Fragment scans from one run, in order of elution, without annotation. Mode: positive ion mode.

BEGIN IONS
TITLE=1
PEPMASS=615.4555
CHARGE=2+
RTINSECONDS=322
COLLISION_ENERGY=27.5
89.060 100
133.086 97
177.112 39
87.045 22
85.102 16
149.117 15
117.091 13
131.071 9
221.139 8
97.102 8
102.068 8
124.081 7
175.096 6
155.099 5
END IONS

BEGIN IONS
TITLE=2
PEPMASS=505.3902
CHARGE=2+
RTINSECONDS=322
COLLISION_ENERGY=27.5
89.060 100
133.086 84
177.112 31
71.086 19
149.117 17
85.102 17
87.045 14
107.071 8
164.921 8
221.139 7
102.068 7
124.081 6
117.091 6
73.066 6
END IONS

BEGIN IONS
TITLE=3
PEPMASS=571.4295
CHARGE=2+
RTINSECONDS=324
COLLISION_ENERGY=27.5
89.060 100
133.086 79
177.112 34
85.102 18
87.045 16
149.117 15
124.081 9
117.091 8
102.068 8
131.071 6
97.102 6
221.138 6
155.099 5
107.071 5
END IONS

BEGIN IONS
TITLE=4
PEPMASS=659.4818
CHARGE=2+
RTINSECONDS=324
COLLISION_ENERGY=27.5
133.086 100
177.112 37
149.117 16
117.091 16
221.138 9
102.068 8
97.102 7
131.071 7
124.081 7
175.097 5
719.345 4
END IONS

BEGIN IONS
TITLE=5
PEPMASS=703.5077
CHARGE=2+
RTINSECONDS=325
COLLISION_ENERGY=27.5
133.086 100
177.112 40
117.091 15
131.071 9
175.097 7
97.102 7
221.139 6
367.080 6
149.118 5
134.089 5
199.126 5
124.081 5
113.060 5
161.117 4
END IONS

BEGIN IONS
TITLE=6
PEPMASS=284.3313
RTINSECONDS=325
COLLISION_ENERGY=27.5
284.331 100
164.921 10
80.948 2
96.965 1
END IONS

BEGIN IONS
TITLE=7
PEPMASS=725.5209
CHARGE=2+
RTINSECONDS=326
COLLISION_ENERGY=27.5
133.086 100
177.112 31
117.091 16
221.139 8
131.070 8
426.329 8
124.081 7
578.522 7
155.099 6
452.345 6
113.060 6
451.341 6
146.094 5
149.118 5
END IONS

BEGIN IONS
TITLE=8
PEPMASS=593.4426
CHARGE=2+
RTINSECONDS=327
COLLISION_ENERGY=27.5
89.060 100
133.086 86
177.112 33
87.045 17
85.102 15
149.118 14
117.091 9
221.138 8
102.068 8
97.102 7
124.081 7
131.071 7
146.094 6
155.099 6
END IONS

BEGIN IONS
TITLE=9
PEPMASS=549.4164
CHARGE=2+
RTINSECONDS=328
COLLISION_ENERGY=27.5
89.060 100
133.086 87
177.112 35
85.102 18
149.117 18
87.045 15
117.091 8
102.068 8
124.081 7
97.102 7
80.055 6
221.138 6
131.071 6
155.099 6
END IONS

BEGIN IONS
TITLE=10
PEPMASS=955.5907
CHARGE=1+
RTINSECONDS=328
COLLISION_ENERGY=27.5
955.592 100
677.403 2
661.408 1
219.174 1
703.417 1
END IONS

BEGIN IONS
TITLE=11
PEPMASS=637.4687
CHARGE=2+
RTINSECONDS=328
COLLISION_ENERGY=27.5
133.086 100
89.060 98
581.243 82
177.112 43
525.181 42
149.117 15
117.091 15
221.139 10
393.087 9
337.024 8
97.102 7
131.070 7
102.068 7
124.081 6
END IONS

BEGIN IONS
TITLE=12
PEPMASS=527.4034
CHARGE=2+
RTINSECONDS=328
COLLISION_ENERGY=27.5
89.060 100
133.086 98
177.112 38
85.102 17
149.117 17
87.045 15
164.921 9
102.068 9
107.071 8
124.081 8
221.139 7
117.091 7
96.965 6
97.102 6
END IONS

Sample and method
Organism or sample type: Homo sapiens
Mass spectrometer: Thermo Q Exactive Orbitrap
Preparation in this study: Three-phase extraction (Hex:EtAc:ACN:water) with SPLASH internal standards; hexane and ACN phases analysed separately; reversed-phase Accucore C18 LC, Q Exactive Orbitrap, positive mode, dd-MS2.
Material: adipose tissue
Extract: hexane phase (neutral lipids)
Clinical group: healthy
Sample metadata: sample source: Gluteal WAT; extraction phase: HEX
Study: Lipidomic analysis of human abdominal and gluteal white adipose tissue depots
